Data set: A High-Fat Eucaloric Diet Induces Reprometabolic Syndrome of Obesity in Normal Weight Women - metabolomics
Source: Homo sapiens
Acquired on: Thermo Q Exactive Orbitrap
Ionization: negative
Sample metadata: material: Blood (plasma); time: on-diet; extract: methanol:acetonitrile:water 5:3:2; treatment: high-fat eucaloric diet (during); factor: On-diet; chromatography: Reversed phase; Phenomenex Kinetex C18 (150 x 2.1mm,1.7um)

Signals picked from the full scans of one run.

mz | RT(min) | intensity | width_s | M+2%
178.061 | 2.51 | 3.6e5 | 38 | -
132.055 | 2.52 | 6.0e6 | 44 | -
147.067 | 2.52 | 3.5e6 | 21 | -
159.067 | 2.52 | 3.2e6 | 43 | -
186.078 | 2.52 | 3.1e6 | 90 | -
171.067 | 2.52 | 2.9e6 | 41 | -
681.297 | 2.52 | 2.2e6 | 2 | 8
695.312 | 2.52 | 1.8e6 | 2 | 11
198.078 | 2.52 | 1.7e6 | 14 | -
148.051 | 2.52 | 1.7e6 | 94 | -
150.066 | 2.52 | 1.6e6 | 54 | -
146.071 | 2.52 | 1.5e6 | 24 | -
200.094 | 2.52 | 1.5e6 | 21 | -
138.066 | 2.52 | 1.5e6 | 54 | -
174.078 | 2.52 | 1.1e6 | 36 | -
188.093 | 2.52 | 1.0e6 | 41 | -
212.094 | 2.52 | 9.8e5 | 21 | -
185.082 | 2.52 | 9.3e5 | 24 | -
227.105 | 2.52 | 8.7e5 | 32 | -
162.066 | 2.52 | 8.2e5 | 44 | -
183.067 | 2.52 | 7.3e5 | 39 | -
158.071 | 2.52 | 7.2e5 | 8 | -
162.077 | 2.52 | 7.1e5 | 21 | -
156.056 | 2.52 | 6.4e5 | 21 | -
201.089 | 2.52 | 6.3e5 | 21 | -
204.089 | 2.52 | 4.8e5 | 14 | -
119.035 | 2.52 | 4.7e5 | 18 | -
106.036 | 2.52 | 4.5e5 | 4 | -
94.040 | 2.52 | 4.4e5 | 20 | -
243.100 | 2.52 | 4.2e5 | 3 | -
224.094 | 2.52 | 4.2e5 | 16 | -
135.055 | 2.52 | 3.8e5 | 24 | -
240.100 | 2.52 | 3.6e5 | 14 | -
228.089 | 2.52 | 3.6e5 | 20 | -
445.239 | 2.53 | 3.6e5 | 18 | -
277.217 | 2.53 | 7.8e6 | 2 | -
327.233 | 2.54 | 4.3e6 | 2 | -
525.201 | 2.55 | 7.8e5 | 16 | 14
375.294 | 2.56 | 2.4e7 | 48 | 3
389.310 | 2.56 | 2.0e7 | 52 | 3
533.407 | 2.56 | 6.6e5 | 55 | -
520.393 | 2.56 | 5.2e5 | 32 | -
83.024 | 2.63 | 8.4e6 | 5 | -
303.233 | 2.63 | 4.6e6 | 2 | 2
227.201 | 2.64 | 9.3e6 | 2 | -
557.497 | 2.64 | 4.8e5 | 2 | -
329.249 | 2.65 | 7.6e5 | 2 | -
391.316 | 2.65 | 5.7e5 | 43 | -
253.217 | 2.67 | 5.3e6 | 2 | -
117.927 | 2.71 | 4.4e6 | 21 | -
134.893 | 2.71 | 2.5e6 | 16 | -
136.890 | 2.71 | 7.8e5 | 11 | -
687.506 | 2.71 | 4.6e5 | 2 | -
279.233 | 2.72 | 6.8e7 | 2 | 2
609.529 | 2.72 | 2.4e6 | 2 | 10
325.239 | 2.72 | 2.2e6 | 2 | -
347.221 | 2.72 | 7.9e5 | 3 | -
375.221 | 2.72 | 5.1e5 | 2 | -
559.473 | 2.72 | 4.3e5 | 2 | -
106.040 | 2.73 | 4.9e7 | 3 | -
445.333 | 2.73 | 5.0e5 | 3 | -
116.927 | 2.73 | 3.8e7 | 21 | -
216.853 | 2.73 | 6.7e5 | 23 | -
377.300 | 2.74 | 6.1e5 | 39 | -
106.040 | 2.78 | 3.9e7 | 1 | -
305.249 | 2.79 | 6.7e5 | 2 | -
241.217 | 2.79 | 1.6e6 | 2 | -
106.040 | 2.80 | 4.7e7 | 3 | -
267.233 | 2.82 | 3.9e5 | 3 | -
106.040 | 2.86 | 5.3e7 | 2 | -
790.540 | 2.86 | 2.9e6 | 67 | -
776.559 | 2.86 | 4.4e5 | 38 | -
537.416 | 2.86 | 3.6e5 | 3 | -
119.035 | 2.90 | 5.0e5 | 2 | -
124.014 | 2.90 | 3.7e5 | 2 | -
775.548 | 2.91 | 6.1e5 | 63 | -
792.547 | 2.91 | 4.6e5 | 62 | -
467.374 | 2.91 | 4.3e5 | 2 | -
774.545 | 2.95 | 1.2e6 | 63 | -
772.529 | 2.96 | 6.5e5 | 67 | -
791.543 | 2.97 | 1.5e6 | 64 | -
116.931 | 2.97 | 4.1e5 | 18 | -
255.233 | 2.98 | 7.7e7 | 2 | 1
301.239 | 2.98 | 3.5e6 | 2 | -
585.529 | 2.98 | 3.1e6 | 2 | 8
511.473 | 2.98 | 8.5e5 | 2 | -
351.221 | 2.98 | 8.4e5 | 2 | -
121.028 | 2.98 | 4.4e5 | 1 | -
365.265 | 2.99 | 4.5e5 | 43 | -
110.035 | 2.99 | 1.8e6 | 91 | -
133.051 | 3.00 | 5.8e6 | 83 | -
130.040 | 3.00 | 4.6e6 | 69 | -
118.040 | 3.00 | 3.3e6 | 90 | -
121.051 | 3.00 | 2.9e6 | 56 | -
163.062 | 3.00 | 2.2e6 | 63 | -
213.089 | 3.00 | 1.7e6 | 49 | -
205.073 | 3.00 | 9.6e5 | 30 | -
175.062 | 3.00 | 9.4e5 | 93 | -
210.078 | 3.00 | 9.4e5 | 9 | -
237.089 | 3.00 | 6.9e5 | 9 | -
202.073 | 3.00 | 6.6e5 | 90 | -
121.039 | 3.00 | 5.8e5 | 54 | -
788.524 | 3.00 | 5.5e5 | 38 | -
190.073 | 3.00 | 5.1e5 | 63 | -
160.051 | 3.00 | 5.1e5 | 24 | -
187.062 | 3.00 | 5.1e5 | 49 | -
164.046 | 3.00 | 4.5e5 | 94 | -
191.057 | 3.00 | 4.3e5 | 80 | -
214.073 | 3.00 | 4.0e5 | 49 | -
746.514 | 3.00 | 1.1e6 | 41 | -
763.512 | 3.00 | 9.0e5 | 31 | -
327.254 | 3.01 | 2.7e6 | 3 | -
563.505 | 3.01 | 7.6e5 | 2 | -
281.249 | 3.01 | 6.4e7 | 3 | 2
377.237 | 3.01 | 6.8e5 | 3 | -
611.544 | 3.02 | 2.9e6 | 3 | 10
766.540 | 3.02 | 2.0e6 | 61 | -
762.509 | 3.02 | 2.0e6 | 40 | -
747.518 | 3.02 | 5.8e5 | 25 | -
83.024 | 3.04 | 1.5e7 | 4 | -
100.998 | 3.04 | 2.1e6 | 3 | -
116.923 | 3.04 | 5.5e5 | 11 | -
264.100 | 3.04 | 3.6e5 | 9 | -
764.523 | 3.05 | 5.7e5 | 68 | -
121.028 | 3.05 | 4.8e5 | 4 | -
106.040 | 3.07 | 8.3e7 | 2 | -
307.264 | 3.07 | 5.3e5 | 3 | -
184.062 | 3.07 | 1.2e6 | 49 | -
68.013 | 3.07 | 9.4e5 | 96 | -
95.024 | 3.07 | 8.8e5 | 56 | -
160.062 | 3.07 | 8.0e5 | 9 | -
148.062 | 3.07 | 7.7e5 | 49 | -
187.073 | 3.07 | 7.5e5 | 9 | -
173.057 | 3.07 | 4.1e5 | 2 | -
229.084 | 3.07 | 3.8e5 | 49 | -
116.923 | 3.08 | 5.4e5 | 14 | -
116.931 | 3.08 | 4.9e5 | 30 | -
121.028 | 3.08 | 4.4e5 | 7 | -
106.036 | 3.11 | 4.8e5 | 5 | -
106.036 | 3.12 | 5.0e5 | 2 | -
225.089 | 3.14 | 1.4e6 | 49 | -
252.100 | 3.14 | 9.1e5 | 39 | -
223.073 | 3.14 | 4.6e5 | 49 | -
106.040 | 3.18 | 7.3e7 | 6 | -
83.024 | 3.21 | 8.1e6 | 1 | -
269.249 | 3.21 | 1.0e6 | 2 | -
116.923 | 3.22 | 5.0e5 | 7 | -
199.073 | 3.25 | 8.1e5 | 49 | -
196.062 | 3.25 | 6.8e5 | 48 | -
226.084 | 3.25 | 4.4e5 | 49 | -
83.024 | 3.32 | 1.2e7 | 4 | -
106.036 | 3.32 | 5.1e5 | 17 | -
238.085 | 3.32 | 4.0e5 | 33 | -
107.035 | 3.33 | 8.8e6 | 5 | -
145.051 | 3.33 | 8.2e6 | 49 | -
107.043 | 3.33 | 5.5e6 | 33 | -
172.062 | 3.33 | 2.8e6 | 40 | -
583.256 | 3.34 | 8.3e5 | 3 | -
115.014 | 3.38 | 9.1e5 | 20 | -
83.024 | 3.43 | 1.2e7 | 13 | -
283.264 | 3.48 | 1.6e7 | 3 | 2
329.270 | 3.48 | 1.1e6 | 3 | -
106.040 | 3.50 | 8.9e7 | 14 | -
100.998 | 3.50 | 2.6e6 | 20 | -
69.008 | 3.50 | 1.2e6 | 49 | -
211.073 | 3.50 | 8.3e5 | 49 | -
89.013 | 3.50 | 5.6e5 | 52 | -
143.035 | 3.53 | 1.2e6 | 23 | -
146.035 | 3.53 | 9.8e5 | 39 | -
173.046 | 3.53 | 8.3e5 | 24 | -
182.046 | 3.53 | 7.2e5 | 21 | -
119.024 | 3.53 | 6.6e5 | 22 | -
156.030 | 3.53 | 5.6e5 | 5 | -
171.030 | 3.53 | 4.6e5 | 1 | -
106.036 | 3.56 | 5.7e5 | 18 | -
147.030 | 3.58 | 3.7e6 | 10 | -
122.035 | 3.58 | 3.7e6 | 24 | -
124.014 | 3.58 | 2.7e6 | 3 | -
161.046 | 3.58 | 1.3e6 | 22 | -
174.041 | 3.58 | 1.0e6 | 3 | -
149.046 | 3.58 | 1.0e6 | 56 | -
135.030 | 3.58 | 9.4e5 | 33 | -
163.025 | 3.58 | 9.2e5 | 10 | -
146.046 | 3.58 | 8.8e5 | 39 | -
123.030 | 3.58 | 8.4e5 | 10 | -
138.030 | 3.58 | 7.8e5 | 17 | -
119.035 | 3.58 | 6.7e5 | 49 | -
186.041 | 3.58 | 6.6e5 | 10 | -
136.014 | 3.58 | 5.6e5 | 10 | -
150.030 | 3.58 | 5.6e5 | 33 | -
151.025 | 3.58 | 4.1e5 | 10 | -
162.041 | 3.58 | 4.0e5 | 13 | -
165.041 | 3.58 | 4.0e5 | 10 | -
190.036 | 3.58 | 3.8e5 | 3 | -
137.046 | 3.58 | 3.8e5 | 49 | -
213.053 | 3.58 | 3.6e5 | 6 | -
108.019 | 3.58 | 2.9e6 | 18 | -
99.019 | 3.58 | 2.7e6 | 24 | -
120.019 | 3.58 | 2.4e6 | 15 | -
65.013 | 3.58 | 1.5e6 | 90 | -
